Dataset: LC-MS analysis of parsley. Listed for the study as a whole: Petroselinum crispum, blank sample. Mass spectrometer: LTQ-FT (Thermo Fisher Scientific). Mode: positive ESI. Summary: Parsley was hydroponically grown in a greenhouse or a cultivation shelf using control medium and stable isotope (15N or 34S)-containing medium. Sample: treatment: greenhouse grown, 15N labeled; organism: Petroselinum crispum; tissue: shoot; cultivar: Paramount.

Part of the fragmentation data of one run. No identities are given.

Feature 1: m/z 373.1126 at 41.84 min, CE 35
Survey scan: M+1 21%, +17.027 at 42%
Product m/z,Abund
354.915,999
353.002,85
345.261,237
341.305,380
330.365,74
329.304,80
327.355,152
315.237,91
311.289,269
297.030,123
283.182,126
250.917,129
235.150,117
231.270,80
224.945,84
204.087,94
197.086,174
161.123,192

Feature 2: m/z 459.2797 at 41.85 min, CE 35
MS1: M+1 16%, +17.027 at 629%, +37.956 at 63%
Product m/z,Abund
441.246,365
415.233,390
385.174,999
341.158,103
339.961,200
338.998,268
325.266,132
321.853,234
320.770,150
297.155,147
295.167,79
278.933,103
264.936,66
251.150,70
176.998,101
162.854,69
146.979,218
133.017,91

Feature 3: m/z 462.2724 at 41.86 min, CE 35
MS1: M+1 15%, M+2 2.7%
Product m/z,Abund
409.021,999
367.188,31

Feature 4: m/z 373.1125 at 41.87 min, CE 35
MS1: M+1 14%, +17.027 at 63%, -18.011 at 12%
Product m/z,Abund
355.028,999
345.181,63
342.912,55
337.131,80
336.343,105
327.077,155
313.264,76
309.125,100
299.020,275
282.125,66
259.298,57
249.013,72
248.223,66
215.970,55
202.996,61
198.992,61
135.161,80
134.097,74

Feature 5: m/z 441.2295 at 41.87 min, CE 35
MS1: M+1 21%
Product m/z,Abund
423.207,395
321.202,40
295.239,475
277.265,111
219.057,59
205.038,999
146.937,141

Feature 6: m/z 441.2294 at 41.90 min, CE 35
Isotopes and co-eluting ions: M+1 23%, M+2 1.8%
Product m/z,Abund
423.200,375
321.207,32
295.193,516
277.152,135
223.096,24
219.104,57
205.032,999
146.931,141

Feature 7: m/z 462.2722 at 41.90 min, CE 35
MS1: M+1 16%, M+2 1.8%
Product m/z,Abund
445.135,23
410.116,999
409.201,207
368.142,25
301.162,228

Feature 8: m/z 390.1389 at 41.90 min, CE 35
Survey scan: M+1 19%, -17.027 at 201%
Product m/z,Abund
376.165,264
373.139,369
372.180,999
362.063,209
359.140,194
354.328,661
348.171,250
346.319,242
345.279,404
341.233,587
330.367,297
329.264,196
324.227,218
319.221,229
308.893,297
303.262,536
219.896,352
120.969,209

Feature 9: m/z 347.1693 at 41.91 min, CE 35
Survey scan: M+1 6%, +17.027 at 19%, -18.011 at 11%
Product m/z,Abund
329.165,999
319.227,66
311.199,121
305.160,227
303.235,460
301.177,144
292.997,105
289.077,62
287.684,131
277.333,87
275.152,96
273.206,103
259.002,81
258.162,54
245.236,78
231.135,71
185.020,76
136.884,87

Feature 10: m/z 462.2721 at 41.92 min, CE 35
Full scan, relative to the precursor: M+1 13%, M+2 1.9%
Product m/z,Abund
445.106,27
409.994,999
368.003,24
301.177,237

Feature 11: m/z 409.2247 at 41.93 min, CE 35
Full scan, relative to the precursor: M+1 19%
Product m/z,Abund
400.365,63
391.161,164
379.078,41
373.361,42
367.057,74
348.964,66
347.247,40
333.049,51
320.939,231
315.072,38
278.955,96
271.161,38
241.083,37
235.088,115
232.966,48
190.990,740
189.203,40
147.023,999

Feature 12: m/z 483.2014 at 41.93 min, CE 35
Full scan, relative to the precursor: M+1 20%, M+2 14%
Product m/z,Abund
465.185,999
439.222,24
437.064,26
351.123,21
321.058,28

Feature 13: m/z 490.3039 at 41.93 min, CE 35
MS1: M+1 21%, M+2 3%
Product m/z,Abund
473.383,30
408.991,999
367.156,93
278.985,78
235.023,45
190.994,149
147.028,116

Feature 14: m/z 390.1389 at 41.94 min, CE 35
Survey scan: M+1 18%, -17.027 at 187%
Product m/z,Abund
375.229,513
374.343,479
373.039,589
372.184,999
362.142,433
358.352,194
340.354,372
330.177,291
324.268,667
304.156,191
290.979,110
289.287,170
287.324,456
274.026,385
265.283,170
219.135,291
217.178,158
127.862,180

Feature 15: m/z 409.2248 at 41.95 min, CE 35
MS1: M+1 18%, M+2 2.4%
Product m/z,Abund
399.877,29
391.395,99
381.074,55
366.979,296
365.193,24
350.979,27
322.713,60
320.880,44
281.017,23
278.942,256
246.967,37
244.211,30
234.970,145
233.017,32
191.047,851
189.081,33
146.946,999
145.088,75

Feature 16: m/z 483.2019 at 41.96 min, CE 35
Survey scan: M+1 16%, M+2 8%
Product m/z,Abund
465.230,999

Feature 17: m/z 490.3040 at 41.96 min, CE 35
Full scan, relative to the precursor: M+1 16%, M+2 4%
Product m/z,Abund
473.256,23
409.046,999
366.971,103
279.003,59
235.062,42
190.930,159
147.050,112

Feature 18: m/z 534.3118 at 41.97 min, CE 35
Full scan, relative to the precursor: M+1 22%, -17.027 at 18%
Product m/z,Abund
517.151,999
499.145,89
411.135,21
323.097,26
235.054,22

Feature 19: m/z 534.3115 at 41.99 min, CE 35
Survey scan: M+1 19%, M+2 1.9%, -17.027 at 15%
Product m/z,Abund
517.196,999
499.098,94
323.187,21

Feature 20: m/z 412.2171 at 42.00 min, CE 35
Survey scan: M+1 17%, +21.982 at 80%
Product m/z,Abund
393.871,380
383.042,403
382.207,286
379.845,673
376.205,272
357.919,229
355.403,316
329.131,999
306.214,407
299.003,288
295.046,853
294.352,468
259.071,230
235.993,533
215.023,332
212.940,547
211.220,357
149.168,500

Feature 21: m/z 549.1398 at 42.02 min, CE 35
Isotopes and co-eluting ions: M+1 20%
Product m/z,Abund
531.139,182
530.286,30
513.023,51
505.285,88
503.184,69
487.146,41
463.139,277
459.056,334
415.091,31
387.309,37
343.085,34
301.062,999
282.694,37
212.976,51
211.012,879
179.065,111
178.017,81
177.098,39

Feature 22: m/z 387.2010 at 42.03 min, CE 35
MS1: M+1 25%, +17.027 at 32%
Product m/z,Abund
369.216,538
358.727,165
357.345,155
343.212,999
341.258,151
340.368,538
324.941,110
313.175,159
301.281,379
297.160,147
274.154,142
266.922,293
243.308,117
191.002,114
163.214,204
159.065,106
150.857,120
138.954,195

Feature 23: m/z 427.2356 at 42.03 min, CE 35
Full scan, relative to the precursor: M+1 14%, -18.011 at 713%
Product m/z,Abund
411.779,281
409.116,999
385.072,154
383.651,152
367.329,108
349.134,206
344.077,84
332.740,80
275.765,195
265.149,410
257.291,103
248.158,163
245.000,70
241.119,70
219.158,221
201.131,108
150.959,274
145.048,88

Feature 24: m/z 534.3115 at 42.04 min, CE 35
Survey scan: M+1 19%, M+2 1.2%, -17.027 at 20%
Product m/z,Abund
518.134,999
500.191,87

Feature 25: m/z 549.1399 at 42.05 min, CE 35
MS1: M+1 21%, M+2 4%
Product m/z,Abund
531.041,198
513.262,50
505.176,120
503.249,67
487.155,56
463.191,266
459.162,342
415.193,45
387.258,29
369.148,31
300.992,999
282.805,31
237.130,43
213.118,55
211.052,922
179.077,99
178.085,74
177.006,36

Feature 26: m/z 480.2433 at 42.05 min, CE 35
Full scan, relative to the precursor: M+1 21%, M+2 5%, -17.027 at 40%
Product m/z,Abund
465.368,999
446.387,22
357.286,31

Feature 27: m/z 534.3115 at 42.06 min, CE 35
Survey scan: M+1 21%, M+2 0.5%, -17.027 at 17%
Product m/z,Abund
518.209,999
517.372,307
500.126,89
324.095,21

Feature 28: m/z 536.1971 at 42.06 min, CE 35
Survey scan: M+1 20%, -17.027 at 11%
Product m/z,Abund
519.196,521
518.257,999
517.651,271
501.200,44
500.104,95
368.167,21
347.010,54
235.112,22

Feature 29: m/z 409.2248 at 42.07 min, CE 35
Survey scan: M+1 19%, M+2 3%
Product m/z,Abund
395.877,30
392.273,63
383.256,29
382.334,53
368.130,178
367.429,63
359.207,24
322.184,58
279.939,164
278.865,149
235.915,133
235.039,96
192.095,397
191.061,999
188.900,50
148.004,587
146.947,830
144.949,32

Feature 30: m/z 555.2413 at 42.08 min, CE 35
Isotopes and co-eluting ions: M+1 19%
Product m/z,Abund
537.112,47
498.330,48
497.256,999

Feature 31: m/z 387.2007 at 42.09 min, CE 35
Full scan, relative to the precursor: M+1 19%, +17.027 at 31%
Product m/z,Abund
378.070,86
369.107,265
368.342,163
364.342,82
358.768,206
357.190,186
355.208,239
343.240,999
338.758,168
282.247,103
267.098,123
261.133,122
225.251,487
221.099,89
205.079,175
181.065,391
163.140,201
138.832,192

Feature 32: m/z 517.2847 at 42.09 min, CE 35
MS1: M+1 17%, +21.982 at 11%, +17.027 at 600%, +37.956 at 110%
Product m/z,Abund
499.088,999
473.185,255
471.097,218
455.248,116
429.209,172
415.253,100
411.284,129
385.221,109
367.109,169
323.132,214
309.125,136
279.032,171
265.092,91
234.967,309
221.079,99
207.008,83
190.952,146
177.026,236

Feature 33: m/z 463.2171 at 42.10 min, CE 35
Product m/z,Abund
410.087,999
409.376,403
368.201,43
301.159,38

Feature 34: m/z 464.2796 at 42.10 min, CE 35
Product m/z,Abund
411.056,999
410.367,237
409.085,66
369.103,50
315.105,36
302.193,23
295.009,21
267.151,23
248.960,62
231.074,27
219.142,22
195.006,30
177.043,31

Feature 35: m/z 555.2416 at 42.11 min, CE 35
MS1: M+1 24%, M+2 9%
Product m/z,Abund
537.199,42
498.408,74
497.248,999

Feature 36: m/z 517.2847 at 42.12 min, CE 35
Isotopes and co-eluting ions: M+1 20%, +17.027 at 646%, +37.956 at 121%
Product m/z,Abund
499.176,999
473.230,294
471.220,212
455.112,85
429.250,151
411.159,140
385.289,89
367.045,165
353.141,102
323.079,286
309.058,114
295.128,86
279.007,249
265.039,115
235.040,331
220.937,144
190.944,207
177.058,252

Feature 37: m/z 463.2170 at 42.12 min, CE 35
Product m/z,Abund
410.170,999
409.190,266
368.084,32
301.052,36

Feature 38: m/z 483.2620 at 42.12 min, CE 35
Product m/z,Abund
466.195,23
465.195,999
408.251,54
351.232,22
349.033,20
321.386,28

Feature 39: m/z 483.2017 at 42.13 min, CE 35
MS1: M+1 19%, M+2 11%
Product m/z,Abund
474.955,77
467.265,75
466.324,999
465.260,88
457.183,23
424.696,29
422.199,21
408.158,40
407.449,20
399.047,30
341.076,28
336.144,33
335.018,54

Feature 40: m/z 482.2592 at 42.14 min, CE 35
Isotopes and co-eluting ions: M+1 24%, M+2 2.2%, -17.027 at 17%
Product m/z,Abund
473.418,29
465.954,36
465.157,999
447.166,22
407.967,40
349.198,23
335.107,62
321.051,40

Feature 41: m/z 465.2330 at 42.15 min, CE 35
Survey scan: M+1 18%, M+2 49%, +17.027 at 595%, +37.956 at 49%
Product m/z,Abund
456.243,113
448.799,79
447.157,241
437.172,47
429.346,56
421.044,74
412.162,999
411.129,193
410.106,103
403.416,77
369.157,44
327.081,60
314.841,102
303.125,345
299.348,48
287.137,62
250.010,71
178.060,47

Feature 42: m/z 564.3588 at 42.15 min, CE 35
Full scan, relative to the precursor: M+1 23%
Product m/z,Abund
547.193,999
518.292,37
309.101,22

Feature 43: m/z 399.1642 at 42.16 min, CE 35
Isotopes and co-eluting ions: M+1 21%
Product m/z,Abund
384.206,137
381.253,999
370.857,185
355.965,125
355.216,228
353.060,309
346.383,114
345.152,213
341.198,165
329.047,151
313.362,115
279.113,508
263.872,130
262.987,265
253.081,198
236.915,276
158.979,107
151.068,339

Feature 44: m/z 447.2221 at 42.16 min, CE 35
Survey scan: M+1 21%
Product m/z,Abund
430.136,241
429.106,999
411.359,74
409.673,65
403.246,218
401.171,121
393.042,134
370.754,72
366.034,304
359.067,103
327.037,86
323.094,72
285.134,472
267.100,158
248.914,93
198.989,94
197.029,195
181.196,60

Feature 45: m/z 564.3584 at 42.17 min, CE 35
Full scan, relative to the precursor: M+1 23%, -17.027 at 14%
Product m/z,Abund
547.144,999
503.271,22

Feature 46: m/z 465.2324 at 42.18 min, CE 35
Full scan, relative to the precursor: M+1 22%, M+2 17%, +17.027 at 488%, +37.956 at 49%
Product m/z,Abund
447.279,366
429.149,199
421.203,47
412.070,999
411.288,341
410.019,57
405.157,43
403.077,39
370.264,65
327.272,44
314.969,42
303.186,456
287.137,63
285.174,57
275.185,95
249.986,51
227.163,41
219.175,49

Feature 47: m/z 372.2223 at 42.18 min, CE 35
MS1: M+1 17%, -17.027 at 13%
Product m/z,Abund
355.107,999
308.809,75
235.036,27

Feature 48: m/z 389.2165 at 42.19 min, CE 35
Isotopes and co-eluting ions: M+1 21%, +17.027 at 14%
Product m/z,Abund
372.195,156
371.253,999
361.162,62
357.410,155
345.294,562
343.204,75
341.369,58
329.065,171
326.211,49
325.215,50
301.243,152
297.107,176
286.927,73
285.248,54
273.058,145
227.182,185
159.112,117
127.006,204

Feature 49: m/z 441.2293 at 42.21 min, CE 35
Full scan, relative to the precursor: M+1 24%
Product m/z,Abund
424.265,418
423.390,197
322.251,35
321.138,34
296.232,511
295.221,584
278.178,148
277.166,154
223.027,27
220.184,68
219.128,102
206.045,543
205.084,999
148.100,76
146.979,181

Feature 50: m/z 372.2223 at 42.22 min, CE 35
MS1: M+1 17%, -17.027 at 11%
Product m/z,Abund
355.098,999
309.038,81
234.996,28
146.996,25

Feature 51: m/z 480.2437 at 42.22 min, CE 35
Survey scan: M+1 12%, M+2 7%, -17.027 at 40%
Product m/z,Abund
471.178,341
463.111,137
462.228,999
458.143,191
445.167,61
444.378,271
434.469,72
419.182,55
414.005,77
369.880,67
351.136,114
350.147,180
348.286,69
301.133,67
255.292,77
213.037,58
197.043,263
137.054,73

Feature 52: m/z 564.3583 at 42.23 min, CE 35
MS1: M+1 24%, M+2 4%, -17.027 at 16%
Product m/z,Abund
548.249,94
547.182,999

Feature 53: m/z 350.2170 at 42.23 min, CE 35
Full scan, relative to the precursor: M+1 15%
Product m/z,Abund
335.812,176
334.264,122
332.171,999
331.319,108
326.272,190
323.267,115
320.114,135
308.235,92
305.799,183
291.158,88
287.123,74
286.064,153
277.266,78
271.187,526
260.242,109
203.235,136
183.147,71
144.902,225

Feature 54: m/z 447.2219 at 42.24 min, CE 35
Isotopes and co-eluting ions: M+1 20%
Product m/z,Abund
430.227,129
429.227,999
411.231,151
403.167,137
401.050,104
386.246,115
384.795,84
365.336,68
349.194,126
315.079,85
305.246,64
285.112,372
267.026,138
249.026,207
233.118,90
199.008,192
197.084,222
181.062,124

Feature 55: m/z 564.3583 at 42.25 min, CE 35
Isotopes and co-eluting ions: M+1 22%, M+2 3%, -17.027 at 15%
Product m/z,Abund
548.315,147
547.226,999

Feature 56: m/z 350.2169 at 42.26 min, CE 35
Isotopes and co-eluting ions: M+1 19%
Product m/z,Abund
340.728,143
336.143,194
335.260,222
332.326,999
331.183,316
323.203,94
318.970,300
317.904,122
308.678,232
306.149,176
290.292,109
279.935,84
273.279,88
271.232,246
257.292,133
190.979,156
185.131,270
162.030,95

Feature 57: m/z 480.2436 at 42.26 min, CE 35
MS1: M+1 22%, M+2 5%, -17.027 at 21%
Product m/z,Abund
471.145,133
463.109,184
462.268,999
453.191,92
445.195,218
444.174,291
432.125,159
427.111,102
426.458,117
422.462,290
421.487,175
417.075,125
405.347,170
387.261,101
383.698,156
350.218,273
248.946,135
235.250,95

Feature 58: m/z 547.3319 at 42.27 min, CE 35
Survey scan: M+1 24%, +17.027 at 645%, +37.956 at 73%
Product m/z,Abund
529.144,711
528.537,129
503.256,999
459.249,656
441.049,278
415.134,244
397.034,299
385.319,367
371.067,497
353.136,415
327.267,187
309.125,448
283.052,164
265.128,485
221.073,482
208.920,151
191.089,140
177.062,882

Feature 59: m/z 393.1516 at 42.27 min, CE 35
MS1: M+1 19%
Product m/z,Abund
375.344,75
335.798,23
335.167,999
333.235,23

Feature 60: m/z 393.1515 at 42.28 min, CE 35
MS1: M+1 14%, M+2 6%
Product m/z,Abund
383.970,29
375.185,116
374.365,30
335.204,999
331.084,28
291.135,29

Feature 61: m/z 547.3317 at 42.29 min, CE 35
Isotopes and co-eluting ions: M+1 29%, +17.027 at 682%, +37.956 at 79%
Product m/z,Abund
529.220,779
528.580,274
503.223,999
459.223,737
441.103,251
415.277,276
397.047,348
385.202,559
371.277,424
353.193,444
327.243,223
309.154,559
283.132,144
265.086,536
221.049,524
209.143,154
177.050,990
174.965,169

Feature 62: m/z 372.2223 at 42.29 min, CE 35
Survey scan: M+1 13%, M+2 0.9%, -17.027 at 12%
Product m/z,Abund
356.172,999
355.320,203
309.966,80
308.979,22
235.931,24

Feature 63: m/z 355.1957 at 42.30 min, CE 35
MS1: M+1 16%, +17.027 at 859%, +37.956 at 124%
Product m/z,Abund
337.310,380
336.689,500
322.935,217
319.073,141
309.331,353
308.696,664
295.269,227
271.210,137
253.227,175
235.108,843
220.890,243
206.995,568
203.056,999
200.997,525
190.928,182
160.881,144
146.948,703
102.978,390

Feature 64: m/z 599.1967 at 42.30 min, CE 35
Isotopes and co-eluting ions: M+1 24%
Product m/z,Abund
581.035,999
563.074,825
545.093,68
527.197,79
514.876,29
485.085,43
478.952,68
477.280,84
461.108,162

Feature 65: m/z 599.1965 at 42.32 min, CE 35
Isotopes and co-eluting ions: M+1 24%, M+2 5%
Product m/z,Abund
581.005,999
563.076,875
545.164,78
527.136,77
515.055,22
485.099,31
479.039,49
477.243,53
461.129,106

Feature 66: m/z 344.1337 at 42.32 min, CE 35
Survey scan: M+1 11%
Product m/z,Abund
334.718,91
329.241,97
327.408,113
326.385,999
325.313,309
317.151,43
315.132,57
312.227,228
310.721,59
252.099,75
239.256,94
238.010,49
230.078,83
164.919,319
146.951,167
141.119,42
137.117,46
107.148,70

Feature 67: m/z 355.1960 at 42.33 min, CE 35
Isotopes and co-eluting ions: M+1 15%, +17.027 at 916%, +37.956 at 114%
Product m/z,Abund
337.143,717
331.167,116
327.146,594
326.252,403
322.837,112
309.046,903
295.204,160
294.367,124
250.952,108
235.230,468
207.067,104
203.091,999
201.098,248
193.144,114
191.087,225
175.154,260
147.086,232
102.999,420

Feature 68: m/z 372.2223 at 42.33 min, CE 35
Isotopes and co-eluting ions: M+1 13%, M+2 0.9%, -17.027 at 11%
Product m/z,Abund
356.143,999
355.173,155
309.988,93
308.951,24

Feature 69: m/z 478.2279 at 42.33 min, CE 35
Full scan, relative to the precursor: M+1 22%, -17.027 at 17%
Product m/z,Abund
461.269,751
460.202,999
442.214,432
437.205,228
432.436,248
421.189,184
418.229,147
394.464,153
389.233,137
380.939,167
330.237,178
305.360,109
303.084,404
302.090,249
299.076,173
271.249,133
253.129,164
213.106,306

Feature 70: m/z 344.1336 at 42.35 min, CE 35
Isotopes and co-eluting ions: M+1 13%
Product m/z,Abund
326.848,999
326.186,239
325.275,244
315.289,21
312.136,42
311.325,93
308.967,70
297.743,21
180.065,22
165.061,219
147.032,35

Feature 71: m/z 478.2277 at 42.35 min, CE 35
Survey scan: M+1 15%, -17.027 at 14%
Product m/z,Abund
469.783,349
468.889,180
460.938,999
459.896,673
442.137,327
432.988,739
431.877,235
424.213,203
421.235,531
419.059,485
396.447,324
381.257,193
373.170,408
302.973,582
299.087,167
271.220,319
269.150,217
203.903,172

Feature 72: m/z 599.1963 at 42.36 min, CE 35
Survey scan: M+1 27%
Product m/z,Abund
582.181,825
581.536,156
572.280,96
570.344,50
568.055,48
564.164,999
557.445,66
556.227,342
546.153,58
528.122,64
514.166,58
486.047,50
480.221,87
462.010,78
425.764,54
390.955,40
287.292,65
182.116,56

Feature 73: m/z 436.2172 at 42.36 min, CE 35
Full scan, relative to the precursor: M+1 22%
Product m/z,Abund
419.015,860
418.229,999
410.741,408
409.216,258
394.119,287
392.035,232
376.383,240
370.658,402
340.006,204
332.399,206
317.164,236
306.966,302
273.102,296
253.146,632
249.211,311
228.049,513
195.214,212
175.127,303

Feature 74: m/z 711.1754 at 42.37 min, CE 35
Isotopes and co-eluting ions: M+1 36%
Product m/z,Abund
693.288,22
667.107,43
625.087,194
549.062,999
505.112,55
463.025,310
301.102,645
286.135,20
